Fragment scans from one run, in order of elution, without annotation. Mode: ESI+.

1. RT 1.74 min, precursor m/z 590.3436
590.344,"100"; 532.335,"43"; 88.113,"19"; 477.052,"18"; 473.259,"16"; 400.987,"6"; 481.073,"5"; 135.062,"4"; 573.405,"4"; 146.983,"4"; 326.963,"4"; 327.287,"3"; 74.098,"3"; 539.058,"3"; 427.308,"3"; 492.351,"2"; 555.087,"2"; 493.413,"2"; 335.126,"2"; 465.043,"2"; 530.167,"2"; 386.990,"2"

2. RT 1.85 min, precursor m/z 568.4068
510.352,"100"; 568.406,"15"; 184.072,"14"; 492.342,"8"; 104.107,"2"

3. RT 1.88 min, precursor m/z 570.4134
512.358,"100"; 570.411,"17"; 511.356,"16"; 540.316,"8"; 184.072,"7"; 494.346,"6"; 185.075,"3"; 104.107,"3"; 186.075,"2"

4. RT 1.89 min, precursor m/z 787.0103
532.332,"100"; 787.003,"29"; 473.260,"21"; 104.107,"3"

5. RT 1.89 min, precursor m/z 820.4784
532.334,"100"; 473.259,"19"; 510.351,"17"; 533.335,"8"; 356.354,"6"; 104.109,"6"; 702.367,"5"; 534.341,"4"; 492.346,"4"; 758.238,"3"; 760.259,"2"; 784.378,"2"

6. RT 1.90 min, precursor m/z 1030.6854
1030.679,"100"; 1019.696,"18"; 510.353,"5"; 532.336,"4"; 104.110,"1"; 1020.694,"1"; 776.016,"1"; 473.251,"1"

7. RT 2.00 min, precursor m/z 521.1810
510.352,"100"; 521.181,"52"; 473.262,"37"; 59.064,"23"; 184.071,"17"; 492.341,"12"; 104.107,"9"; 327.288,"4"; 476.293,"3"

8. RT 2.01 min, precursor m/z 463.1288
281.050,"100"; 223.063,"60"; 297.082,"40"; 371.100,"34"; 207.033,"33"; 355.070,"33"; 463.130,"23"; 266.998,"11"; 445.119,"9"; 446.117,"7"; 149.043,"7"; 341.013,"7"; 342.015,"6"; 167.055,"5"; 265.014,"4"; 430.095,"3"; 73.048,"2"; 265.027,"2"

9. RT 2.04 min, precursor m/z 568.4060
510.352,"100"; 184.072,"12"; 492.344,"6"

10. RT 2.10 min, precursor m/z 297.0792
281.049,"100"; 265.019,"23"; 248.985,"22"; 279.232,"19"; 297.082,"14"; 255.128,"8"; 280.184,"6"; 243.213,"5"; 280.264,"5"; 154.077,"4"; 263.228,"4"; 237.010,"4"; 149.023,"4"; 207.033,"4"; 150.027,"4"; 214.956,"4"; 196.144,"3"; 210.160,"3"; 280.169,"3"; 261.222,"3"; 59.064,"3"; 206.090,"3"

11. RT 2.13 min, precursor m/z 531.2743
531.271,"100"; 119.086,"38"; 397.209,"8"; 133.062,"6"; 411.179,"5"; 279.124,"3"; 411.159,"3"; 263.131,"3"; 235.153,"3"; 243.100,"2"; 132.141,"2"; 235.142,"2"; 514.158,"2"; 473.183,"2"; 307.118,"2"; 69.048,"2"; 470.940,"2"; 277.098,"1"; 397.182,"1"; 426.947,"1"; 263.116,"1"

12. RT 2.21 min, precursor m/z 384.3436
88.114,"100"; 59.063,"86"; 367.272,"74"; 367.313,"30"; 326.292,"21"; 255.122,"20"; 324.163,"17"; 349.314,"15"; 227.128,"12"; 367.359,"12"; 349.263,"12"; 366.277,"11"; 349.353,"9"; 326.236,"9"; 102.128,"8"; 283.173,"8"; 367.241,"8"; 74.099,"7"; 349.283,"7"; 323.980,"6"; 289.239,"6"; 151.149,"6"

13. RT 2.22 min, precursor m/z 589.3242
589.321,"100"; 59.063,"9"; 485.071,"4"; 528.949,"2"; 307.226,"2"

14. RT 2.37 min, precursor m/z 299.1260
187.000,"100"; 299.125,"77"; 130.937,"72"; 243.065,"44"; 96.953,"11"; 281.249,"9"; 281.049,"7"; 281.204,"6"; 57.072,"6"; 153.012,"6"; 264.165,"5"; 282.247,"4"; 59.064,"4"; 198.134,"4"; 282.142,"4"; 280.921,"4"; 248.991,"3"; 114.059,"3"; 102.085,"3"; 239.128,"3"; 88.107,"2"; 198.104,"2"

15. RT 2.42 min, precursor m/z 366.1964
279.092,"100"; 366.199,"43"; 88.112,"39"; 201.045,"9"; 349.296,"9"; 331.262,"9"; 282.181,"6"; 223.106,"4"; 349.279,"4"; 348.985,"3"; 84.082,"3"; 325.008,"2"; 149.020,"2"; 257.208,"2"

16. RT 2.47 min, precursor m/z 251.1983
149.023,"100"; 177.053,"23"; 205.125,"13"; 121.028,"12"; 233.189,"11"; 233.117,"11"; 149.057,"8"; 149.098,"6"; 117.090,"5"; 59.053,"5"; 159.113,"5"; 205.084,"4"; 121.101,"4"; 79.055,"4"; 88.115,"4"; 131.075,"4"; 216.138,"4"; 168.070,"3"; 93.071,"3"; 205.171,"3"; 59.063,"3"; 93.035,"3"

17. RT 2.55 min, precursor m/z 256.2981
256.299,"100"; 239.141,"93"; 163.074,"60"; 154.977,"23"; 105.034,"20"; 113.951,"12"; 133.087,"8"; 59.055,"7"; 127.087,"6"; 214.145,"6"; 221.151,"5"; 102.092,"5"; 89.063,"4"; 88.076,"4"; 196.002,"4"; 77.040,"4"; 196.134,"4"; 220.206,"4"; 70.066,"3"; 221.128,"3"; 239.090,"3"; 221.188,"3"

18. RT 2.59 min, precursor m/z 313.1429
149.023,"100"; 91.055,"67"; 313.141,"48"; 205.084,"33"; 296.226,"18"; 278.219,"8"; 295.232,"6"; 59.064,"6"; 239.066,"4"; 271.942,"4"; 65.039,"3"; 296.194,"2"; 295.194,"2"; 271.203,"2"; 88.111,"2"

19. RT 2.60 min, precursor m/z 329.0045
329.002,"100"; 98.984,"88"; 252.996,"39"; 174.990,"39"; 250.999,"23"; 312.222,"21"; 176.989,"20"; 294.213,"16"; 59.062,"13"; 268.963,"8"; 276.202,"6"; 162.935,"6"; 181.046,"6"; 144.063,"6"; 88.110,"6"; 81.069,"5"; 312.173,"5"; 80.974,"5"; 69.074,"4"; 128.951,"4"; 74.096,"4"; 269.062,"4"

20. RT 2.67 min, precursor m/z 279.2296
201.045,"100"; 149.023,"97"; 98.976,"96"; 158.997,"93"; 159.032,"48"; 219.054,"33"; 219.090,"17"; 88.114,"13"; 205.085,"12"; 279.232,"11"; 173.051,"9"; 219.015,"8"; 121.027,"6"; 183.032,"4"; 171.036,"3"; 54.991,"3"; 177.044,"3"; 57.073,"3"; 128.064,"2"; 196.136,"2"

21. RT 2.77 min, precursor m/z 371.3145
59.063,"100"; 129.055,"29"; 88.113,"19"; 354.345,"9"; 259.187,"9"; 111.045,"8"; 294.211,"7"; 147.067,"6"; 241.178,"6"; 101.060,"5"; 354.259,"5"; 268.262,"5"; 326.280,"5"; 353.207,"4"; 102.128,"4"; 310.311,"3"; 354.301,"3"; 354.225,"3"; 74.099,"3"; 102.095,"3"; 336.303,"2"; 89.115,"2"

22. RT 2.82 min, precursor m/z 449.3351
449.335,"100"; 59.063,"47"; 388.964,"2"; 366.194,"2"; 431.329,"1"; 414.298,"1"; 389.142,"1"; 88.112,"1"

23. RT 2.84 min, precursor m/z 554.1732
371.100,"100"; 355.069,"71"; 554.174,"30"; 223.063,"29"; 281.050,"22"; 266.998,"19"; 537.146,"12"; 207.031,"9"; 519.137,"6"; 297.082,"6"; 341.017,"4"; 445.119,"3"; 73.049,"2"; 429.089,"2"

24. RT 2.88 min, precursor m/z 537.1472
371.099,"100"; 355.070,"79"; 281.050,"26"; 223.062,"23"; 266.996,"23"; 282.047,"8"; 207.033,"7"; 372.946,"5"; 519.132,"5"; 297.090,"4"; 73.048,"4"; 520.147,"4"; 415.047,"4"; 341.020,"3"; 429.095,"3"; 147.067,"3"; 504.088,"3"

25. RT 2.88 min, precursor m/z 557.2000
374.099,"100"; 358.067,"63"; 373.099,"56"; 372.100,"48"; 357.068,"37"; 356.069,"31"; 540.146,"21"; 223.063,"15"; 224.063,"15"; 225.060,"14"; 283.048,"14"; 371.099,"13"; 282.050,"12"; 268.997,"11"; 284.047,"10"; 522.138,"10"; 355.066,"10"; 267.997,"10"; 226.061,"8"; 269.995,"8"; 266.999,"7"; 281.050,"6"

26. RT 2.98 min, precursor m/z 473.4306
473.430,"100"; 88.113,"98"; 88.078,"4"; 413.276,"2"

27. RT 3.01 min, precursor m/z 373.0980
357.067,"100"; 373.097,"78"; 356.108,"71"; 268.995,"52"; 271.935,"44"; 266.996,"21"; 88.115,"19"; 252.968,"16"; 356.054,"14"; 263.234,"13"; 59.062,"10"; 332.001,"8"; 312.999,"8"; 287.001,"8"; 272.129,"7"; 283.046,"7"; 267.992,"7"; 289.956,"6"; 312.901,"6"; 355.072,"5"; 313.123,"5"; 73.047,"5"

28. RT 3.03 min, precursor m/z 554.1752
371.100,"100"; 355.069,"64"; 554.171,"34"; 223.063,"25"; 281.050,"18"; 266.997,"17"; 537.146,"10"; 207.030,"7"; 519.136,"6"; 297.081,"6"; 341.017,"4"; 445.118,"3"; 429.088,"2"

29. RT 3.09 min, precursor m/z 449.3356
367.280,"100"; 449.336,"62"; 59.064,"31"; 389.264,"21"; 104.993,"8"; 315.227,"6"

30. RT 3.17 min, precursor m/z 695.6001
351.307,"100"; 695.596,"44"; 580.533,"19"

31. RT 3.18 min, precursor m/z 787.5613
787.555,"100"; 443.266,"76"; 727.537,"31"; 309.208,"16"; 653.500,"7"; 383.246,"7"; 635.490,"6"; 401.256,"4"

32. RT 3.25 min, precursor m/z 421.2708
421.269,"100"; 169.025,"66"; 112.999,"15"; 256.997,"8"; 300.989,"3"; 338.974,"2"; 361.048,"2"; 404.164,"2"; 59.062,"2"; 154.933,"2"; 146.981,"2"; 253.251,"2"; 404.245,"1"; 326.042,"1"; 361.010,"1"; 321.140,"1"; 143.156,"1"; 275.009,"1"

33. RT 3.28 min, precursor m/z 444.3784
444.378,"100"; 59.063,"39"; 185.114,"5"; 427.306,"4"; 310.213,"3"; 427.369,"3"; 132.136,"2"; 399.250,"2"; 139.112,"1"; 427.391,"1"; 315.180,"1"; 102.128,"1"

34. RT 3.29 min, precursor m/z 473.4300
88.113,"100"; 473.431,"88"; 413.266,"85"; 293.177,"9"; 132.132,"8"; 414.251,"7"; 413.086,"6"; 438.356,"4"; 301.145,"4"; 194.125,"3"; 353.159,"3"; 353.190,"3"; 88.074,"2"

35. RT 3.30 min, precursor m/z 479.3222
88.113,"100"; 479.320,"61"; 89.117,"22"; 59.064,"20"; 88.077,"4"

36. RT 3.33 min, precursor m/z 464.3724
464.372,"100"; 74.098,"67"; 429.086,"13"; 341.013,"8"; 223.062,"6"; 447.108,"6"; 207.030,"4"; 343.021,"4"; 447.092,"3"; 88.113,"2"; 431.076,"2"

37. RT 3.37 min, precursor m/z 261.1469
98.976,"100"; 99.979,"30"; 159.999,"24"; 141.004,"22"; 158.997,"22"; 140.001,"21"; 159.032,"20"; 160.036,"19"; 201.062,"18"; 220.056,"13"; 201.027,"11"; 226.186,"9"; 243.210,"9"; 88.114,"8"; 200.056,"8"; 208.173,"6"; 244.159,"5"; 220.087,"5"; 226.113,"4"; 244.115,"4"; 178.028,"4"; 152.108,"4"

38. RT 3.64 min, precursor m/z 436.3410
436.340,"100"; 391.282,"47"; 149.022,"38"; 419.309,"8"; 167.031,"7"; 419.371,"7"; 279.156,"5"; 261.149,"4"; 419.330,"2"; 113.134,"2"; 293.170,"2"; 88.114,"2"; 71.087,"2"; 127.148,"1"

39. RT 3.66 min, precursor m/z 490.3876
490.386,"100"; 100.113,"53"; 391.282,"4"; 455.336,"4"; 83.087,"4"; 473.269,"4"; 473.322,"2"; 149.025,"2"; 285.238,"2"; 88.114,"2"; 473.128,"2"; 55.058,"1"; 488.822,"1"

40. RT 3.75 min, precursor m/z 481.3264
327.288,"100"; 481.324,"38"; 88.114,"11"; 421.269,"9"; 169.022,"7"; 420.964,"5"; 421.025,"5"; 89.117,"4"; 464.383,"4"; 256.956,"4"; 446.365,"4"; 413.270,"3"; 463.316,"3"; 413.247,"3"

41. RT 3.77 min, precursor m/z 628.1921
371.100,"100"; 355.069,"89"; 628.192,"61"; 445.118,"30"; 223.062,"28"; 281.050,"19"; 341.017,"18"; 266.998,"18"; 429.087,"17"; 593.154,"9"; 297.081,"9"; 611.166,"6"; 207.031,"6"; 241.073,"4"; 389.111,"3"

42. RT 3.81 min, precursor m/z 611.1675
371.100,"100"; 355.068,"99"; 266.998,"28"; 223.064,"27"; 593.151,"19"; 356.077,"19"; 221.082,"18"; 281.049,"17"; 429.094,"14"; 341.019,"13"; 445.123,"7"; 445.105,"6"; 241.077,"6"; 207.031,"5"; 268.004,"5"; 282.051,"4"; 549.062,"3"; 296.101,"3"; 148.057,"3"; 401.969,"3"

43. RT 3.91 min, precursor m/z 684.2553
684.255,"100"; 429.080,"38"; 74.098,"29"; 341.018,"17"; 355.068,"17"; 649.165,"14"; 295.108,"7"; 207.034,"5"; 400.982,"5"; 294.206,"4"; 88.115,"4"; 281.041,"4"; 357.054,"3"; 59.063,"3"; 649.230,"2"; 623.941,"2"; 69.044,"2"; 267.000,"1"; 221.089,"1"

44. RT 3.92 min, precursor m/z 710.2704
537.015,"100"; 710.268,"99"; 599.031,"75"; 615.063,"46"; 135.062,"37"; 197.077,"17"; 100.113,"14"; 675.107,"12"; 525.009,"8"; 675.067,"4"; 88.114,"4"; 615.020,"4"; 463.003,"4"; 693.095,"3"; 555.013,"3"; 675.200,"2"; 598.971,"2"; 650.101,"2"

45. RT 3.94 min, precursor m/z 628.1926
371.101,"100"; 355.069,"84"; 628.192,"77"; 445.119,"29"; 223.063,"24"; 281.051,"17"; 341.017,"16"; 266.998,"16"; 429.088,"15"; 593.156,"9"; 297.082,"8"; 611.166,"7"; 207.032,"5"; 241.074,"3"; 389.112,"3"

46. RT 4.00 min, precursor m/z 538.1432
281.050,"100"; 223.063,"84"; 538.142,"52"; 521.114,"43"; 207.032,"30"; 297.081,"22"; 299.061,"16"; 503.105,"9"; 415.034,"8"; 431.063,"5"; 283.049,"5"; 505.103,"4"; 326.966,"3"; 225.041,"2"; 497.272,"2"

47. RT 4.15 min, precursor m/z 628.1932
371.101,"100"; 628.192,"93"; 355.069,"90"; 445.118,"31"; 593.155,"26"; 281.049,"25"; 223.062,"24"; 341.016,"19"; 429.088,"17"; 266.997,"17"; 611.163,"10"; 297.081,"9"; 503.108,"7"; 207.031,"5"; 389.111,"3"; 521.120,"3"; 241.074,"3"; 447.103,"3"; 415.037,"2"; 577.127,"2"; 73.048,"2"

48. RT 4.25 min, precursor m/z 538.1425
223.062,"100"; 281.050,"79"; 521.114,"43"; 538.142,"40"; 207.031,"38"; 299.060,"17"; 297.081,"10"; 503.104,"9"; 415.033,"4"; 225.041,"3"

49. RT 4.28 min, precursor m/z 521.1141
281.049,"100"; 223.062,"86"; 521.115,"33"; 207.030,"30"; 297.082,"15"; 299.061,"10"; 460.920,"5"; 503.110,"5"; 341.025,"5"; 504.163,"5"; 503.084,"4"; 209.011,"3"; 372.985,"3"; 458.861,"3"; 225.043,"3"; 283.027,"2"

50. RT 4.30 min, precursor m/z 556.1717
556.169,"100"; 281.050,"69"; 371.100,"62"; 355.068,"49"; 223.062,"48"; 297.080,"35"; 207.031,"20"; 266.998,"16"; 225.055,"15"; 371.227,"13"; 299.076,"12"; 373.094,"6"; 539.143,"6"; 177.113,"4"; 539.408,"4"; 133.085,"3"; 339.037,"2"; 265.015,"2"; 493.898,"2"; 73.045,"2"; 357.057,"2"; 89.061,"1"

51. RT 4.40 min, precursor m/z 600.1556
400.983,"100"; 489.052,"87"; 505.084,"53"; 600.158,"49"; 223.063,"17"; 415.036,"15"; 343.065,"9"; 493.082,"8"; 207.032,"8"; 477.049,"7"; 583.127,"6"; 326.962,"6"; 565.072,"5"; 147.064,"5"; 281.049,"5"; 283.031,"4"; 266.996,"4"; 384.950,"3"; 415.256,"2"; 565.118,"2"; 73.049,"2"

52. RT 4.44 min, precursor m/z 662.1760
489.053,"100"; 400.983,"82"; 662.172,"55"; 477.050,"19"; 567.099,"11"; 551.066,"11"; 555.098,"10"; 539.063,"5"; 135.063,"5"; 343.064,"4"; 462.994,"4"; 551.024,"4"; 147.066,"3"; 326.966,"2"; 645.122,"2"; 462.948,"2"; 384.956,"2"

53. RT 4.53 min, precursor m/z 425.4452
88.114,"100"; 425.445,"34"; 408.340,"11"; 239.148,"8"; 407.255,"8"; 240.152,"7"; 88.077,"6"; 327.292,"4"; 133.086,"3"; 102.127,"2"; 59.065,"2"

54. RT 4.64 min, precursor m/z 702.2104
702.208,"100"; 371.100,"91"; 355.069,"85"; 429.087,"70"; 445.118,"67"; 341.017,"40"; 281.050,"27"; 223.063,"24"; 667.172,"23"; 297.082,"17"; 266.998,"16"; 519.135,"7"; 315.091,"6"; 207.031,"6"; 685.183,"5"; 651.141,"3"; 463.128,"3"; 503.105,"3"; 149.045,"2"; 147.065,"2"; 221.083,"2"; 73.049,"2"

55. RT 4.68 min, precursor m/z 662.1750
400.983,"100"; 489.057,"87"; 662.176,"74"; 477.046,"43"; 567.103,"27"; 555.095,"26"; 551.061,"26"; 539.061,"19"; 135.061,"15"; 462.990,"13"; 326.967,"11"; 645.156,"10"; 481.073,"8"; 343.062,"8"; 465.051,"7"; 147.063,"5"; 384.948,"5"; 460.948,"4"; 403.034,"3"; 359.096,"3"; 197.076,"3"; 388.966,"3"

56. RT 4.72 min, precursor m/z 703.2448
372.102,"100"; 356.070,"93"; 430.089,"90"; 446.120,"88"; 371.100,"79"; 355.069,"66"; 668.175,"45"; 429.087,"42"; 342.018,"41"; 445.118,"39"; 341.017,"39"; 223.063,"31"; 281.051,"28"; 282.051,"24"; 266.998,"18"; 297.082,"17"; 298.082,"16"; 224.064,"15"; 267.998,"12"; 520.136,"10"; 686.182,"10"; 652.142,"8"

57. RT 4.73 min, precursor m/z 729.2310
173.101,"100"; 59.064,"58"

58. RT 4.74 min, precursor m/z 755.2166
755.221,"100"; 69.045,"7"; 69.055,"1"

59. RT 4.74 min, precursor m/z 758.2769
758.274,"100"; 74.099,"22"; 415.038,"4"; 429.081,"3"; 281.050,"2"; 326.965,"1"; 503.114,"1"; 429.103,"1"

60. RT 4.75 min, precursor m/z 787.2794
787.275,"100"; 614.029,"13"; 463.938,"8"; 100.114,"8"; 525.966,"4"; 752.113,"4"; 692.093,"4"; 102.124,"4"; 725.184,"3"; 725.125,"3"; 680.084,"3"; 676.045,"3"; 103.136,"2"; 678.085,"2"; 135.061,"2"; 101.114,"2"; 462.929,"1"; 103.085,"1"; 101.073,"1"; 101.105,"1"; 613.028,"1"; 135.068,"1"

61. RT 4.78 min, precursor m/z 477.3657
477.365,"100"; 59.064,"42"; 460.273,"7"; 250.174,"4"; 460.296,"4"; 394.219,"4"; 460.368,"3"; 417.049,"3"; 317.144,"2"; 417.091,"2"; 134.092,"2"; 181.028,"1"; 442.317,"1"; 417.118,"1"; 135.070,"1"; 177.111,"1"; 307.126,"1"; 133.084,"1"; 475.796,"1"; 459.384,"1"; 459.430,"1"; 435.305,"1"

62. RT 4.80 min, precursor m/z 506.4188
506.418,"100"; 88.114,"95"; 399.129,"14"; 116.144,"4"; 471.218,"3"; 88.078,"3"; 369.122,"2"; 446.157,"2"

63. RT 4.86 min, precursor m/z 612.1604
612.162,"100"; 355.069,"95"; 281.050,"93"; 297.081,"43"; 371.099,"41"; 595.134,"23"; 223.062,"21"; 299.060,"12"; 266.998,"12"; 207.031,"9"; 373.080,"6"

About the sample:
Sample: run type: standard; material: standard lipid mix
Project: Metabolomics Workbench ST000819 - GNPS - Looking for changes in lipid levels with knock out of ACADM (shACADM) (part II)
